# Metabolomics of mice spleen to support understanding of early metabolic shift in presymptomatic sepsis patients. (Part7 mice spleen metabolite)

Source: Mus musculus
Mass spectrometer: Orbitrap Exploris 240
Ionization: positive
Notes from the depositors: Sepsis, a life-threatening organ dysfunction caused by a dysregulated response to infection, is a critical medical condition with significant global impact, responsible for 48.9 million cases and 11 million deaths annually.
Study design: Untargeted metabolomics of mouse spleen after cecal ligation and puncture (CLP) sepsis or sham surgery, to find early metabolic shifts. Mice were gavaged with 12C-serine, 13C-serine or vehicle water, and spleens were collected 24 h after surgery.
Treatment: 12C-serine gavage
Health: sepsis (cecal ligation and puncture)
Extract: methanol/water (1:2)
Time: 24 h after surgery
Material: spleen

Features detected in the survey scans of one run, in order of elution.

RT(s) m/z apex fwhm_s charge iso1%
271 513.333 2.1e5 3 - -
272 458.236 7.0e5 3 1 22
272 355.544 6.9e5 3 3 49
272 375.224 3.5e5 3 - -
272 649.168 5.0e5 3 - -
272 649.084 4.2e5 4 - -
272 648.917 4.0e5 3 - -
272 708.000 3.2e5 3 - -
272 708.091 3.0e5 3 - -
272 599.155 2.7e5 3 - -
272 599.232 2.5e5 3 - -
272 708.181 2.3e5 3 - -
272 649.251 2.3e5 5 - -
272 707.819 2.2e5 3 - -
273 187.108 1.7e6 3 - -
273 431.261 1.6e6 3 - -
273 247.129 9.9e5 4 1 21
273 208.653 7.2e5 3 2 24
273 290.171 4.8e5 3 - -
273 649.000 3.8e5 4 3 60
273 659.757 2.8e5 3 - -
273 707.909 2.4e5 3 - -
273 719.642 2.1e5 3 - -
273 659.672 2.0e5 3 - -
273 609.160 1.7e5 4 - -
274 288.155 5.3e5 6 1 12
274 244.129 4.3e5 3 - -
274 563.015 3.5e5 4 - -
274 245.113 3.2e5 3 - -
274 562.849 3.0e5 4 3 80
274 304.198 3.0e5 3 - -
274 200.139 2.8e5 5 - -
274 416.298 2.6e5 5 - -
274 609.006 2.0e5 3 - -
274 659.922 1.9e5 3 2 42
274 468.600 1.2e6 3 3 68
274 290.135 6.7e5 3 - -
274 272.124 4.6e5 3 - -
274 675.417 4.2e5 3 - -
274 619.625 3.9e5 3 2 82
274 675.216 3.4e5 3 - -
274 675.617 3.2e5 3 - -
274 844.020 2.3e5 5 - -
274 843.769 1.8e5 3 - -
274 562.682 1.8e5 3 - -
274 766.746 1.8e5 3 - -
274 702.397 1.7e5 3 - -
275 408.190 1.5e6 3 2 42
275 310.140 1.1e6 3 - -
275 346.172 8.9e5 2 - -
275 229.118 7.4e5 3 - -
275 297.108 7.4e5 3 - -
275 619.876 5.7e5 3 2 43
275 407.686 5.6e5 2 - -
275 712.965 2.3e5 2 - -
275 496.102 1.9e5 3 - -
275 495.901 1.9e5 3 - -
275 284.122 1.8e5 3 - -
276 245.077 1.5e6 3 - -
276 197.090 1.2e6 3 - -
276 283.129 1.0e6 3 - -
276 388.255 7.6e5 3 - -
276 143.081 6.4e5 3 - -
276 648.632 3.8e5 3 - -
276 648.382 3.6e5 3 2 83
276 249.108 3.3e5 3 - -
276 115.087 3.0e5 3 - -
276 573.141 2.9e5 3 - -
276 347.229 2.8e5 3 - -
276 345.002 2.1e5 2 - -
276 217.118 1.6e6 3 - -
276 86.096 6.8e5 7 - -
276 666.440 5.0e5 2 - -
276 666.691 4.6e5 3 - -
276 533.553 3.1e5 3 - -
276 649.798 2.6e5 2 - -
276 114.038 2.2e5 3 - -
276 620.843 1.8e5 2 - -
277 277.103 1.1e6 3 - -
277 90.055 7.5e5 3 - -
277 219.098 4.0e5 2 - -
277 540.986 3.9e5 3 3 73
277 150.058 3.5e5 3 - -
277 222.656 3.5e5 3 - -
277 130.050 2.9e5 5 - -
277 292.151 2.5e5 3 - -
278 215.103 1.3e6 3 - -
278 331.234 4.2e5 3 - -
278 258.174 2.1e5 4 - -
278 510.083 1.8e5 3 - -
278 334.191 1.8e5 3 - -
278 232.129 1.8e6 3 - -
278 214.119 1.3e6 3 - -
278 332.076 3.6e5 3 - -
278 660.371 1.7e5 3 - -
279 278.117 1.2e6 3 - -
279 629.996 5.4e5 3 - -
279 630.196 4.5e5 3 - -
279 630.397 4.2e5 3 - -
279 787.243 3.6e5 3 2 54
279 296.172 3.6e5 3 - -
279 373.256 3.6e5 3 - -
279 564.665 3.5e5 3 3 86
279 629.795 3.3e5 3 - -
279 787.494 3.2e5 3 - -
279 525.331 2.2e5 3 - -
279 613.855 2.0e5 3 - -
279 261.090 2.0e5 3 - -
279 525.164 2.0e5 3 - -
279 786.991 1.9e5 3 1 55
280 235.129 7.8e5 2 - -
280 86.060 4.7e5 3 - -
280 644.404 2.6e5 3 - -
280 644.203 2.3e5 3 - -
280 667.408 2.0e5 5 - -
280 667.209 1.9e5 3 - -
280 248.653 1.7e5 3 - -
280 506.955 1.1e6 3 3 95
280 339.660 6.7e5 3 - -
280 624.395 6.6e5 3 1 34
280 204.087 3.8e5 3 - -
280 339.156 3.5e5 3 - -
280 697.790 3.3e5 3 3 98
280 598.535 3.3e5 3 - -
280 837.146 2.5e5 3 - -
280 236.113 2.3e5 3 - -
280 598.679 2.1e5 3 - -
280 837.549 2.1e5 3 - -
280 598.105 1.9e5 4 - -
280 611.900 1.7e5 3 - -
281 303.166 6.5e5 3 - -
281 697.957 4.6e5 3 - -
281 406.220 3.8e5 3 - -
281 598.249 3.3e5 3 - -
281 598.393 3.2e5 3 - -
281 200.074 2.1e5 3 - -
281 698.291 2.1e5 3 - -
281 694.955 2.0e5 3 - -
281 837.346 1.9e5 3 - -
281 694.787 1.7e5 3 - -
282 335.177 8.8e5 2 - -
282 767.908 5.0e5 3 2 97
282 592.972 4.4e5 3 - -
282 593.173 4.3e5 3 - -
282 222.656 3.8e5 3 - -
282 604.377 3.2e5 3 - -
282 740.964 3.2e5 3 2 54
282 755.218 3.0e5 3 - -
282 741.214 2.5e5 3 - -
282 604.778 2.5e5 3 - -
282 593.375 2.4e5 3 - -
282 604.578 2.3e5 3 - -
282 592.772 2.3e5 3 - -
282 598.310 2.2e5 3 - -
282 203.613 2.0e5 3 - -
282 755.470 1.9e5 3 - -
282 265.085 4.3e5 3 - -
282 265.687 3.7e5 3 - -
282 344.062 2.5e5 3 - -
282 670.214 1.9e5 3 - -
282 414.582 1.7e5 3 - -
283 795.447 1.3e6 2 2 91
283 559.320 6.2e5 3 2 49
283 398.478 4.5e5 3 - -
283 245.113 4.1e5 3 - -
283 398.227 3.6e5 3 - -
283 396.222 3.1e5 3 - -
283 263.124 3.0e5 3 - -
283 784.514 2.8e5 3 - -
283 607.380 2.4e5 3 - -
283 642.515 2.1e5 3 - -
283 114.055 2.0e5 3 - -
283 630.989 1.8e5 3 - -
283 706.666 1.8e5 5 - -
283 784.851 1.8e5 3 - -
283 588.639 1.7e5 3 - -
284 695.824 9.4e5 3 - -
284 695.624 8.5e5 3 - -
284 869.528 6.1e5 3 - -
284 706.366 6.0e5 3 - -
284 579.854 5.7e5 3 3 87
284 696.025 5.3e5 3 - -
284 706.165 5.2e5 3 - -
284 579.687 4.7e5 2 3 159
284 869.277 4.4e5 3 2 57
284 706.265 4.3e5 4 - -
284 695.423 4.1e5 3 - -
284 642.150 4.0e5 3 - -
284 548.607 3.8e5 3 3 73
284 642.242 3.4e5 4 - -
284 719.172 3.2e5 3 - -
284 643.822 3.1e5 4 - -
284 718.969 3.1e5 3 - -
284 706.565 3.1e5 4 - -
284 696.225 3.1e5 3 - -
284 642.424 3.0e5 3 - -
284 869.026 2.9e5 3 1 60
284 641.969 2.9e5 4 - -
284 784.626 2.9e5 3 - -
284 804.401 2.6e5 2 - -
